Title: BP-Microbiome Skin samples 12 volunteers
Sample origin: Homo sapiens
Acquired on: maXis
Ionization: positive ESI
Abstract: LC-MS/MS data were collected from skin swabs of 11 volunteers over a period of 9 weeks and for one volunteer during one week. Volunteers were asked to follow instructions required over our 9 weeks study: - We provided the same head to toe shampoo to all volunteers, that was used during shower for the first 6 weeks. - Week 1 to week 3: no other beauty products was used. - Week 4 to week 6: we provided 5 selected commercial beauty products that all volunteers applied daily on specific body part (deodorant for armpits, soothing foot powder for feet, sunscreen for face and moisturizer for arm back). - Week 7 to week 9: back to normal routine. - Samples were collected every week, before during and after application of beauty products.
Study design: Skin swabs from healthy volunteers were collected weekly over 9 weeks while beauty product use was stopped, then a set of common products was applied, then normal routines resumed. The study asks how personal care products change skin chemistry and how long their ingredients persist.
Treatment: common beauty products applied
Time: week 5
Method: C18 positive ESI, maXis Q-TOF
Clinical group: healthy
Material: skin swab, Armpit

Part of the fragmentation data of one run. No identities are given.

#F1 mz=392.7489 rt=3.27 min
79.0897	181
89.0600	999
133.0863	910
134.0892	206
144.0775	533
146.0955	277
147.1353	185
153.0925	267
155.0937	270
158.0812	199
166.0932	185
167.0345	235
168.1053	256
170.8458	199
175.0968	174
177.1129	579
178.1136	206
193.0841	192
193.1090	256
199.0995	267
199.1234	480
207.0222	249
207.1223	195
211.1354	195
211.9912	242
212.1041	188
221.1378	455
230.1499	263
243.1545	228
256.9115	181
276.1501	274
287.1790	178
297.0588	224
334.0174	206
362.2130	270
384.2380	299

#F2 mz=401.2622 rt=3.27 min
87.0467	353
89.0583	317
102.0642	520
133.0865	682
144.0722	437
155.1061	443
175.0954	389
177.1135	431
178.1136	269
188.0268	311
188.0996	473
199.1293	544
205.1188	377
218.1129	305
221.1384	497
222.1446	425
232.1355	299
240.1386	371
243.1523	999
254.1401	371
265.1654	335
267.1697	281
270.9423	347
273.0799	371
309.1854	383
318.1984	287
320.6819	335
327.2056	347
340.2075	335
373.2076	323
384.0495	275
384.2402	825
392.7623	353
393.2591	311
395.2289	754
399.3112	490

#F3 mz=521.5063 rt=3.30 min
133.0829	291
166.9296	377
176.0689	364
177.0541	417
181.0479	351
182.9964	284
184.1303	423
191.1390	271
211.0431	324
222.9899	318
240.8817	404
247.0479	377
267.1568	344
282.1150	377
301.0708	331
304.8977	417
309.2181	344
331.1174	318
339.1452	370
342.8821	271
343.1877	457
381.1723	351
407.1733	318
416.9992	351
428.0315	457
453.9480	370
462.0864	278
463.2195	337
485.0729	291
491.9754	370
497.1078	324
498.5025	999
506.1859	384
507.9989	384
510.1069	311
516.4886	370

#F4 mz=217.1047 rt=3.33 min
86.0979	416
153.1344	340
157.1205	462
158.0563	515
162.0170	340
162.8581	76
177.9705	371
181.0921	447
183.1075	325
192.1021	590
215.1113	431
217.1044	999

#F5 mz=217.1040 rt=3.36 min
80.9461	325
81.0678	272
97.0640	447
158.0911	386
172.0196	484
175.1283	295
181.1187	583
183.1146	288
191.0289	325
198.1525	620
200.9099	379
217.1054	999

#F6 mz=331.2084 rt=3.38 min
117.0705	215
129.9210	268
149.0575	332
155.1134	177
160.1372	226
163.8590	45
173.0824	234
173.1007	283
181.0438	192
189.2116	68
233.0692	72
250.8963	185
253.1179	219
264.1046	173
276.8805	173
295.1909	215
296.9216	283
298.1766	136
302.9428	121
315.1242	155
327.9848	320
329.2042	211
331.2104	999

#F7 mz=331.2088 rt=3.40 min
137.1286	105
149.0586	200
157.0781	102
162.9114	117
169.1223	97
173.0982	112
192.1158	119
257.1346	50
267.2120	83
276.9369	29
289.1025	83
292.2646	52
311.2302	112
315.1103	86
315.1350	114
328.2299	71
328.4027	78
329.1921	162
329.2187	117
329.6612	131
331.2110	999

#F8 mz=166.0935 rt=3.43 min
80.9515	495
84.9639	607
120.0850	532
124.0849	999
125.9854	719
139.1285	654
143.9988	943
147.9926	467
148.0748	523
149.0873	523
150.0845	420
152.0366	485
159.0700	420
162.0093	765

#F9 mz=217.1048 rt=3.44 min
136.1225	87
141.0909	171
158.9596	52
160.0970	157
163.0788	259
194.9864	213
200.0008	168
207.0107	150
217.1034	999

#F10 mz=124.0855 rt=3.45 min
82.8929	189
91.0268	281
100.0375	296
109.0585	240
124.0878	999

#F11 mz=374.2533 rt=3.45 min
105.0683	301
121.0704	286
125.0596	246
135.1131	442
149.1265	241
153.1244	271
171.1317	65
191.0976	281
200.0346	70
205.0732	75
209.0923	351
219.1798	181
250.0689	146
270.7950	201
277.0856	306
278.2483	251
283.1508	231
287.2362	85
292.9207	105
297.1752	291
310.9706	251
315.0784	231
323.1213	196
331.1497	251
337.2038	211
353.1427	377
355.2752	156
356.1900	115
357.2150	65
374.2505	999

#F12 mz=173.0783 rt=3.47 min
84.0917	323
85.0643	439
97.0973	510
112.0432	374
113.8495	144
131.9295	237
132.0104	496
132.1100	474
133.9718	388
142.0867	402
149.8557	323
149.9372	410
150.0129	639
151.8480	216
167.9558	309
173.0785	999

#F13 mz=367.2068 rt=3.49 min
114.0511	313
115.0745	353
115.1108	476
130.9973	245
158.0237	503
175.1310	285
178.9025	272
181.0760	68
194.9864	449
201.1100	442
201.9595	313
225.1054	394
233.0784	462
239.0002	340
251.1248	999
257.7214	482
274.1880	347
276.1501	279
288.9267	245
293.1386	353
308.8954	231
309.1574	272
312.7961	231
327.0999	469
328.0894	211
330.1883	251
349.2238	333
350.2164	143
350.2573	292
351.1433	380
351.2812	197
365.1371	727
365.1941	292
365.2293	380

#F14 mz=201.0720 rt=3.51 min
113.0978	242
154.1050	341
159.9738	254
177.9730	329
178.1481	168
180.0156	248
183.0743	341
183.1443	242
188.0841	472
201.0752	999

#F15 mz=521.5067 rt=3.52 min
89.0594	350
119.0490	447
123.0778	365
140.8997	328
167.0656	395
208.0646	380
224.1192	403
238.1128	395
249.0107	395
253.1212	410
261.1602	320
275.0741	440
301.1154	261
311.1424	291
313.2005	320
323.2321	313
324.1691	455
332.9428	336
339.9398	380
346.9910	291
361.1784	306
369.1861	350
376.8608	403
385.1136	440
401.2581	328
417.2750	418
431.9884	358
435.1093	552
453.9561	365
466.2489	268
469.0517	268
471.9752	336
481.9778	268
498.4879	425
507.4950	999
507.9985	388

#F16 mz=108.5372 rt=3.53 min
77.9991	342
97.0307	290
98.5109	999
98.8050	135
99.0047	373

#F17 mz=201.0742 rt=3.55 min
136.0343	658
137.9609	333
144.0030	317
156.1389	414
158.9546	585
160.8222	203
167.0681	374
169.9039	49
176.9931	300
177.0143	146
177.9518	479
179.0699	130
182.1180	625
183.1571	495
185.1133	146
201.0739	999

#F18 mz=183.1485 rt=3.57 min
81.0695	692
84.9598	602
113.9632	828
115.8948	738
115.9461	647
140.0820	624
141.9587	545
144.0029	352
150.0625	897
156.1372	999
157.1427	647
159.9727	647
161.1021	465
162.0067	500
180.0181	567

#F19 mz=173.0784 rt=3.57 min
89.0125	197
89.9414	180
90.9927	231
120.0836	113
132.0802	235
132.8833	130
148.9783	168
173.0783	999

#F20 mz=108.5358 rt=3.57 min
96.0086	446
97.0248	496
97.5129	369
98.5117	999

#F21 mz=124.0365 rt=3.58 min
106.1325	375
113.9661	161
115.0830	999
124.0358	874

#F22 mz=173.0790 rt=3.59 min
90.9035	275
100.0716	179
116.0724	246
121.9380	367
125.9904	212
160.0718	261
167.9479	256
173.0797	999

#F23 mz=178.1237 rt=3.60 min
177.1120	345
178.1185	999

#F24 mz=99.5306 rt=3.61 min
99.0877	999

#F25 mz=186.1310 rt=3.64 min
93.0349	285
104.0580	313
107.0829	296
114.0872	346
127.0930	236
143.0837	285
143.9604	230
144.0865	434
145.1048	324
153.0584	340
162.1054	220
163.1154	999
163.9405	203
164.1442	384
171.1013	230
181.1298	203
181.9490	203
182.1287	198
183.0555	324
183.2330	357
186.1320	604

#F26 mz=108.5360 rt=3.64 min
96.7548	458
97.5130	465
98.5108	999
98.6193	90
99.1432	83
99.5256	187

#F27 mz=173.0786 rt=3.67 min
88.0110	260
93.0733	228
94.0733	201
113.1147	388
116.0704	114
131.9341	292
131.9980	205
132.1054	187
137.0937	201
150.0158	329
155.1036	228
155.1655	233
156.0905	237
157.1254	224
158.9872	306
164.8887	100
173.0780	999

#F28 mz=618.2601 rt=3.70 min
135.0277	477
139.1613	376
181.0546	421
222.0675	302
240.0246	312
244.0946	467
275.1269	477
276.0707	357
285.9541	550
314.0807	293
338.1901	403
352.1796	367
357.0760	578
369.1861	504
372.9233	330
390.0957	522
415.2552	293
429.6613	467
452.1156	458
460.7196	312
485.2325	385
501.0375	486
531.0414	376
558.2060	376
563.1908	440
572.3372	440
581.2889	541
603.3931	330
607.8056	348
607.8497	357
612.8984	578
613.3807	541
614.7305	486
615.3566	339
616.3728	706
618.2659	999

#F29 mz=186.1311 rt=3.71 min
93.0407	145
93.0733	276
103.0607	221
116.1132	221
127.0915	332
132.9612	276
140.9114	136
140.9940	196
143.9958	230
144.0793	187
145.1041	272
146.0738	247
146.1098	319
157.1029	136
162.0067	183
163.1135	939
163.9659	272
169.0964	225
181.1241	999
182.1260	208
186.1340	506

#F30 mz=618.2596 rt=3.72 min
95.0863	346
197.0738	307
198.9760	200
228.1367	338
265.0099	377
273.8917	361
297.1752	323
349.0417	507
360.9554	292
373.0768	261
383.1538	246
397.1274	453
400.0364	292
404.1740	507
407.1609	200
416.9542	423
425.9813	338
429.1339	507
432.1164	400
441.1508	277
445.6632	476
445.9318	246
450.9327	330
482.0213	223
485.2169	231
494.8848	161
505.0188	400
511.0856	430
516.1764	438
560.1378	377
572.0280	215
581.0730	277
597.2900	300
615.2380	461
616.2557	484
618.2621	999

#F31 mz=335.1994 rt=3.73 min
83.0920	143
111.0857	192
116.0158	112
125.0995	183
144.0078	203
152.0659	169
155.0911	160
157.1651	69
162.0210	999
162.0927	100
163.0345	215
163.9455	43
164.0182	175
172.1186	109
183.9036	149
189.0175	143
190.0355	129
201.0113	166
215.1469	155
217.1420	146
219.0738	123
232.1384	155
249.2553	72
270.9683	143
287.2631	126
295.8983	172
307.1472	106
317.1176	149
318.1725	450
319.1747	369
320.1656	146
333.6576	57

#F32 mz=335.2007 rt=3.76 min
86.0941	255
97.0992	174
111.0605	149
116.0125	209
117.0189	216
119.0186	170
140.0655	152
141.9161	103
143.1098	205
149.0948	248
157.1627	181
161.0946	223
162.0236	999
162.0877	39
164.0219	174
165.0520	223
177.0195	170
179.0539	202
194.1406	280
199.1835	202
212.9154	159
233.0782	106
258.9418	120
261.1087	120
277.0888	174
292.9172	135
299.2348	191
311.0756	174
318.1769	273
319.1795	195
320.1870	124
333.2148	170
333.2583	170
335.1987	170

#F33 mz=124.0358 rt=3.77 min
96.0521	863
107.0705	948
118.0274	999

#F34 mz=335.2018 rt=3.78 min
89.0575	639
116.0168	599
128.0629	290
143.1050	370
144.0101	490
145.0449	809
149.0852	569
151.1066	440
160.8524	130
162.0213	999
210.0506	599
219.0944	509
226.1085	549
227.0720	480
232.9660	320
236.0986	160
239.1629	539
268.0931	719
268.9596	200
275.1697	210
277.1021	470
283.0971	420
297.1649	689
318.0528	390
318.1851	679
321.2159	589
333.1059	390
333.2511	340

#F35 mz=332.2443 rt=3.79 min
85.0294	262
107.0479	240
143.1050	186
144.0984	295
149.0575	742
168.0897	175
186.0123	240
186.0828	295
191.1415	213
201.0874	328
215.1227	224
217.0747	246
229.0865	158
241.0450	257
247.9045	251
251.1325	229
253.1179	186
263.0460	240
277.1418	322
289.1732	344
309.0944	229
317.1990	202
318.1663	289
332.2427	999

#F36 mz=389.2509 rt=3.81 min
143.1122	124
152.1150	115
173.0849	108
174.0041	110
176.0581	166
184.0681	117
185.0971	119
215.0614	119
220.0842	133
231.1219	128
234.0322	102
234.0778	106
235.1283	115
239.0799	128
245.0458	124
248.0736	97
259.1402	106
264.0303	126
267.0623	97
272.1705	124
279.1542	95
294.0751	122
296.1001	108
303.0847	135
307.9352	104
308.0905	133
311.0616	122
339.1192	113
355.2563	117
358.1360	110
370.1299	130
371.2360	97
373.1920	119
377.1617	97
387.2426	102
389.2495	999

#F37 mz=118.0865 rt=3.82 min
101.0565	98
118.0858	999

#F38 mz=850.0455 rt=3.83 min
107.9714	165
155.1085	181
176.0661	200
247.9077	178
247.9328	207
248.9151	200
257.9384	142
297.9674	165
317.9289	226
331.1570	155
337.9452	181
339.9325	194
342.9371	191
417.7550	178
432.9310	145
459.0400	188
503.0107	142
523.9739	165
529.1878	133
542.1620	139
543.9594	139
555.2557	242
563.9711	284
655.9698	142
675.9786	145
676.0877	152
680.7839	133
693.9852	165
694.4409	145
737.2077	136
761.9483	184
808.0018	999
809.0029	385
809.9979	194
847.2832	149
850.0383	427

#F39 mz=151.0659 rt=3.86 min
89.0557	595
105.0846	630
106.0405	999
129.9800	512
132.0849	737
137.0541	844

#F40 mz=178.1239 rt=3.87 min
92.1302	316
100.9067	999
119.0495	849
128.0023	316
135.9278	649
167.0065	483
167.0528	882
